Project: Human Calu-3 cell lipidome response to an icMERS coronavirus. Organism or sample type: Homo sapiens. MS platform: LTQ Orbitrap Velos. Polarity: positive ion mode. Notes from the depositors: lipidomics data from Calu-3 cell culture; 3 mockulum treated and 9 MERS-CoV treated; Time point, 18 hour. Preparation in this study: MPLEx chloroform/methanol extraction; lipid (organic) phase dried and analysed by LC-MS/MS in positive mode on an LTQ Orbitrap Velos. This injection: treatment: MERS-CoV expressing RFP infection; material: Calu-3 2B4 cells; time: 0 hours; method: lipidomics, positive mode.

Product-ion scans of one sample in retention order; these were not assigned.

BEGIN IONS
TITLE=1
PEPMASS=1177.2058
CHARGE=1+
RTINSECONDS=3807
566.7321 2
742.9924 2
818.1718 2
879.1868 2
953.0684 5
965.2921 3
967.1920 12
1040.9812 32
1041.6346 2
1054.1017 3
1055.2167 21
1069.4019 3
1070.6165 4
1071.2576 11
1086.6725 3
1129.1545 34
1143.0729 100
1144.1299 5
1145.1708 11
1161.2831 10
END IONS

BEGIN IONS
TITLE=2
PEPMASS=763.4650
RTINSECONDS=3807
184.0004 22
281.0051 22
281.9995 28
283.0019 48
284.0193 27
285.0032 16
301.0221 7
321.9854 22
342.9998 8
343.9797 7
357.0496 7
358.0446 6
389.4333 38
407.3962 100
430.1074 8
431.0810 20
432.0887 25
433.1047 18
434.0895 11
504.1403 7
505.1544 25
506.1285 44
507.1238 36
508.1132 36
621.6390 14
622.7249 8
745.7742 9
746.4133 20
END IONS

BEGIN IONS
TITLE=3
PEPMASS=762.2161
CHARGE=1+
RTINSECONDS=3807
147.0656 12
149.0448 27
151.0416 9
184.0732 100
185.0768 12
221.0842 18
222.0846 8
223.0803 11
225.0432 7
281.0510 24
282.0514 18
283.0483 31
284.0485 9
299.0613 11
300.0621 8
301.0590 15
341.0170 12
342.0186 10
343.0152 23
344.0157 8
345.0121 7
355.0695 6
357.0676 12
359.0335 6
361.0263 14
417.0342 16
418.0348 8
419.0321 9
END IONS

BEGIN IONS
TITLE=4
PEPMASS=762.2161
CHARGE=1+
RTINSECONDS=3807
183.9965 37
281.0182 68
282.0120 54
282.9936 100
284.0157 28
285.0014 23
299.0131 9
300.0015 8
301.0162 14
340.9746 10
341.9938 8
343.0096 18
356.0869 8
357.0620 16
358.1445 8
417.0610 11
429.0716 12
430.0853 21
431.0797 60
432.0913 31
433.0825 34
503.0804 12
504.1395 28
505.1044 84
506.1169 68
507.1028 89
620.6295 60
621.7258 8
END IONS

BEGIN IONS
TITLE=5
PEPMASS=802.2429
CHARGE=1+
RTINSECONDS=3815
183.9818 100
184.9531 7
661.6744 32
END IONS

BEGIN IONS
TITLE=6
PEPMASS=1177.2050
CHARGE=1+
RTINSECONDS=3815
323.3272 4
522.2941 3
545.3782 9
547.3888 4
549.4422 7
599.6246 3
619.5703 3
724.7532 5
832.0097 3
878.2511 3
952.0809 4
966.0848 8
1040.0203 29
1041.6738 2
1053.4545 10
1054.2281 20
1069.3790 5
1070.2686 23
1090.2251 5
1128.2338 52
1132.8533 4
1141.0154 11
1142.2535 85
1144.0785 18
1144.7375 3
1159.1425 7
1160.1990 100
1161.2433 4
END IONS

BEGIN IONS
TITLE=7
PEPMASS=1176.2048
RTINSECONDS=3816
521.2073 4
522.5069 3
547.4196 4
549.4468 21
550.4078 3
817.2625 4
877.5308 3
892.7024 3
951.1951 9
965.1506 15
966.1834 2
1039.1874 55
1044.1715 2
1045.8783 2
1053.2518 23
1069.1633 23
1085.0597 3
1088.0297 4
1108.9152 2
1111.4257 3
1127.1195 70
1132.2424 5
1140.2717 10
1141.2819 52
1143.2417 34
1158.0939 18
1159.2477 100
1168.3224 3
END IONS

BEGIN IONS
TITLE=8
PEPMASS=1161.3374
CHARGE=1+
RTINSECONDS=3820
355.0987 20
429.0434 38
430.1320 21
502.1882 14
504.2028 24
577.5509 25
580.6583 14
665.8353 16
676.7534 17
729.5872 18
730.7916 19
856.0398 18
860.7845 28
877.7305 46
990.5986 19
1051.0342 26
1073.9923 15
1084.9640 21
1088.7445 18
1102.0891 18
1113.2665 100
1118.3721 29
1125.9921 16
1127.3003 20
1130.0326 17
1144.0038 48
1144.9541 51
1145.6990 17
END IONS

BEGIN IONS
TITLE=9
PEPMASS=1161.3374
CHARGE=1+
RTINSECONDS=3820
282.1044 14
341.0549 41
355.0779 58
356.1285 22
371.2245 11
372.0836 10
429.1900 100
430.1895 56
503.1381 22
504.1812 26
578.2828 14
594.6163 11
651.6711 17
776.6093 13
877.7302 15
901.1036 11
945.7739 11
1087.1348 19
1101.6849 14
1110.7711 26
1111.6342 36
1112.2928 81
1118.9435 14
1125.7942 41
1126.5651 28
1130.5598 10
1143.3073 28
1144.2949 15
END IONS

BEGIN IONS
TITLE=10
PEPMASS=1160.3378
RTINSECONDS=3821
281.0871 41
325.0073 11
341.0381 32
355.1667 100
371.0022 25
429.1118 96
503.1705 31
521.4079 15
566.8994 18
577.2494 17
742.6021 16
783.0398 10
834.7879 18
873.3183 13
1029.9290 10
1060.1853 9
1072.1189 54
1095.3837 12
1100.0977 26
1101.3778 10
1109.9763 33
1110.6936 78
1111.3802 70
1117.2054 12
1125.3657 54
1129.0396 15
1141.9707 57
1142.7780 10
END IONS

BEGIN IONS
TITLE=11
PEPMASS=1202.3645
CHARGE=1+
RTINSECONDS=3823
430.0963 16
500.1590 7
548.2568 12
602.5667 19
613.3768 14
649.6315 9
707.8179 8
817.0242 6
833.9571 8
838.8618 20
861.6751 8
868.1209 12
983.2530 24
1013.9556 12
1040.0123 14
1040.9393 32
1041.9341 8
1061.5681 21
1110.8538 19
1115.2195 100
1130.3633 28
1141.5182 22
1143.2115 16
1167.1244 22
1168.8254 9
1171.3022 20
1185.3442 53
1186.1998 32
END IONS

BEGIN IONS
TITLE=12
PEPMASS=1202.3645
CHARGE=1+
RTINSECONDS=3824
424.1965 32
547.2987 46
604.5514 26
614.2589 34
617.4314 27
630.9359 33
690.5365 31
745.4890 35
770.6154 19
824.8230 24
839.7841 46
980.0908 28
985.9570 30
998.2102 36
1013.0310 22
1027.9253 37
1055.8038 33
1057.9202 26
1113.2953 23
1114.1810 100
1142.2357 41
1143.2264 68
1144.5585 27
1152.1785 21
1162.1329 27
1169.8993 36
1183.9080 56
1185.0879 78
END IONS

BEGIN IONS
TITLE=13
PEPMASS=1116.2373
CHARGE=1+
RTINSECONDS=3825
621.7058 3
743.8388 2
757.0319 2
758.2332 2
818.0476 4
831.9590 4
891.1273 3
892.0809 8
905.1913 7
906.1346 25
919.8145 2
979.1346 4
980.0582 22
992.4609 5
993.3884 28
994.1525 100
994.8981 2
1009.3348 14
1010.1543 69
1056.6193 2
1059.0237 3
1067.6123 22
1068.2611 60
1082.0669 68
1083.2078 3
1084.1667 20
1098.9258 8
1100.1302 54
END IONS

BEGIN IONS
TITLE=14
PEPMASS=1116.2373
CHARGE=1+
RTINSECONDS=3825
620.6819 3
771.1061 2
817.1073 4
830.9990 2
891.0922 9
905.0070 23
919.3263 2
979.0853 29
993.0890 100
993.7374 2
1007.8076 3
1009.0900 60
1027.9502 7
1056.2521 3
1067.0735 52
1080.4454 16
1081.3021 67
1082.5515 5
1083.1852 16
1098.1150 9
1099.1342 31
END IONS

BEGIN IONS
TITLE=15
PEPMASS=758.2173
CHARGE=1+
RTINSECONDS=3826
147.0655 21
149.0447 48
167.0554 4
184.0730 32
207.0320 11
221.0842 48
223.0637 3
225.0426 21
239.0949 13
266.9990 8
281.0508 100
285.0094 10
299.0612 54
326.9655 12
339.2891 29
341.0173 73
344.9759 14
355.0693 43
359.0281 38
367.3200 27
392.2917 4
395.3512 17
400.9848 4
415.0364 52
420.3234 5
429.0881 17
475.0018 7
503.1063 4
END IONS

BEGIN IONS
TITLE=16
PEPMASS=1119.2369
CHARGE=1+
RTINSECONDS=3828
622.6982 61
623.7029 86
700.2278 5
745.9719 4
818.9248 4
893.0542 5
906.1938 4
907.1769 4
908.1428 18
980.3172 4
981.1441 7
982.0938 19
994.3896 9
995.2404 17
996.0934 87
996.8306 6
1010.3953 8
1011.5012 39
1012.2352 50
1031.0017 4
1069.1473 5
1070.1721 50
1083.2821 19
1084.1451 100
1084.7972 6
1086.0693 26
1101.4808 20
1102.2296 30
END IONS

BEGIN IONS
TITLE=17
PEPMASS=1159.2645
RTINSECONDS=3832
501.4579 13
548.4757 43
549.5219 21
576.4631 14
759.7872 8
811.7679 7
824.9147 19
825.7868 9
837.8453 7
854.8405 14
869.1415 6
870.4133 8
956.8812 9
983.0334 8
985.1268 10
997.0707 8
997.9579 13
1055.2383 20
1069.2943 6
1071.0750 34
1071.8965 11
1099.0333 10
1100.3345 14
1123.1672 10
1129.8739 11
1141.2642 100
1142.2804 8
1150.6949 8
END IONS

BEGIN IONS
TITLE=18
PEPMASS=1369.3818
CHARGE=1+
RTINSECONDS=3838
281.1273 7
325.9591 5
340.9873 23
343.0147 6
355.0658 50
356.0826 11
357.0911 15
371.1635 13
429.1089 42
430.2103 20
431.1417 10
445.2812 5
446.2164 6
447.1201 5
503.1685 22
504.0911 16
505.1663 11
795.6134 5
796.5325 7
822.3282 6
1113.3541 9
1281.6229 6
1318.8004 14
1319.4824 8
1334.4161 48
1335.3615 100
1352.3212 15
1353.1953 10
END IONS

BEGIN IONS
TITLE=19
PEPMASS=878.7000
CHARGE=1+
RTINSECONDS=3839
184.0103 100
592.5891 4
695.7047 4
735.7166 3
736.8628 8
737.7440 67
790.0240 4
790.9431 4
796.7083 3
818.7126 4
819.7039 15
860.8043 3
END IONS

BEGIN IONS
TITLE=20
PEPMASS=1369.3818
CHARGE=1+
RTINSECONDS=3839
281.0239 11
324.9682 7
341.0008 21
342.0936 18
355.0398 53
356.0749 18
371.1841 5
372.1317 7
429.1434 65
430.1759 29
445.1198 11
503.1424 27
504.1372 19
548.6522 6
577.0043 9
795.4564 7
821.4628 13
822.5824 14
847.5410 5
963.3966 5
1096.1394 5
1309.1569 7
1318.1046 12
1323.5688 9
1332.1202 9
1333.4009 42
1334.2482 100
1352.2125 8
END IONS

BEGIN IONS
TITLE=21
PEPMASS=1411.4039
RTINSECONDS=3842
359.3591 9
431.2796 11
554.4749 32
744.4459 12
815.2878 24
824.8770 50
836.8552 60
838.9572 49
847.7380 28
852.2859 10
897.0811 11
1050.9280 22
1095.9414 54
1099.0791 22
1137.1924 48
1157.4689 24
1181.1030 53
1219.1277 30
1297.2772 21
1309.6931 22
1322.1755 19
1326.0184 18
1348.2872 44
1349.9467 52
1352.2928 65
1353.2670 11
1367.7958 24
1393.4152 100
END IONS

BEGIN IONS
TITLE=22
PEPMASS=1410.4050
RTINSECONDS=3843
549.6783 25
566.2543 20
578.2351 27
634.7430 25
745.6097 23
753.8527 23
799.7201 60
817.7229 31
832.9729 71
838.1530 100
864.9735 26
1023.0098 25
1042.5940 31
1050.1156 20
1087.2039 29
1224.1482 41
1267.1979 50
1281.9110 80
1323.1440 22
1326.0601 74
1336.9424 40
1348.2323 26
1349.3094 22
1350.8796 54
1353.1302 19
1375.1089 69
1377.0359 16
1392.8972 69
END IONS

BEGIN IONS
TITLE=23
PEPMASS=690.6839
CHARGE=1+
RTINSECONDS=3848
183.9680 19
327.2147 3
351.3173 3
352.2939 5
433.1571 4
434.2079 3
439.1890 6
453.2061 13
496.5858 52
549.6335 3
560.4763 3
565.3789 100
578.3245 4
579.4025 45
616.7798 3
628.5908 3
630.5461 11
631.6966 3
632.6338 47
638.3337 3
644.7802 3
646.8398 3
654.7665 4
655.6891 7
658.7498 3
672.0012 10
672.6808 59
673.6706 33
END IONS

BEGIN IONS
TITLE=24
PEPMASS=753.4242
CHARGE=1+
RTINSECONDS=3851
339.9930 21
361.3730 37
379.3595 100
735.1293 5
736.3216 27
END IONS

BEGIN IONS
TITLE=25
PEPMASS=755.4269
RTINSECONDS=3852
249.3088 2
277.2629 2
279.2426 2
340.1085 17
341.1527 10
342.0658 19
378.1958 2
379.4232 100
380.4509 51
381.4557 76
392.4338 2
695.6017 4
696.6742 2
736.4886 6
737.6785 19
738.4780 47
END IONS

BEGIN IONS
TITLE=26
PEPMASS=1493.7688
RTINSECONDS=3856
595.2742 9
601.7419 24
609.4517 15
617.5333 9
759.0003 8
782.7178 8
844.4648 9
847.5519 18
849.2596 10
872.0049 19
874.6207 9
875.5940 22
877.6016 14
889.8026 12
891.6808 66
893.6486 28
894.5901 29
895.4803 20
901.6179 14
920.4436 12
1058.8870 14
1323.0518 14
1336.3517 15
1408.8375 12
1433.6514 10
1442.1586 8
1475.9830 46
1493.7632 100
END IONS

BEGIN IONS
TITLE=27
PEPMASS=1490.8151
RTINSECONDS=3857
322.1175 26
873.7593 38
874.6161 100
888.6256 64
890.3329 28
899.6362 89
900.3717 21
917.5127 58
1012.4672 40
1148.3518 82
1249.0903 20
1428.6901 29
1434.5870 36
1441.6276 9
END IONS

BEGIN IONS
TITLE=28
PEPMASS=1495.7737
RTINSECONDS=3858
625.8282 46
765.6283 40
775.2791 56
847.5586 49
870.8868 40
871.6111 65
885.7706 37
891.5040 40
892.6835 63
893.8170 39
897.6515 44
904.6392 59
923.8392 45
959.4753 70
1130.8926 37
1233.1307 38
1241.1431 59
1250.4730 51
1306.9001 47
1408.3236 38
1416.5599 42
1422.1439 47
1430.2391 52
1436.0465 72
1438.0675 76
1477.4951 42
1478.4893 100
1479.1746 69
END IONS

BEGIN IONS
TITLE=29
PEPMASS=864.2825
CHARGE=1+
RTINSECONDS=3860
146.9814 3
184.0730 12
207.0681 2
237.0790 100
238.0794 26
239.0754 21
311.0977 5
680.6296 15
681.6387 6
804.6239 5
805.6291 3
END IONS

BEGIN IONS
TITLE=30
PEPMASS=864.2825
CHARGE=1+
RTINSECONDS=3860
184.0652 3
207.0611 9
208.9713 3
237.0486 100
238.0440 31
239.0572 29
311.0996 12
312.0991 6
313.1987 6
355.0883 5
357.0792 4
371.1268 6
372.1002 4
373.1407 5
385.1800 4
431.1655 3
445.1500 3
447.1885 4
459.2585 3
461.1553 4
609.2464 5
680.7664 4
681.6274 6
684.7598 12
702.8448 6
782.6707 3
804.7457 65
805.7297 42
END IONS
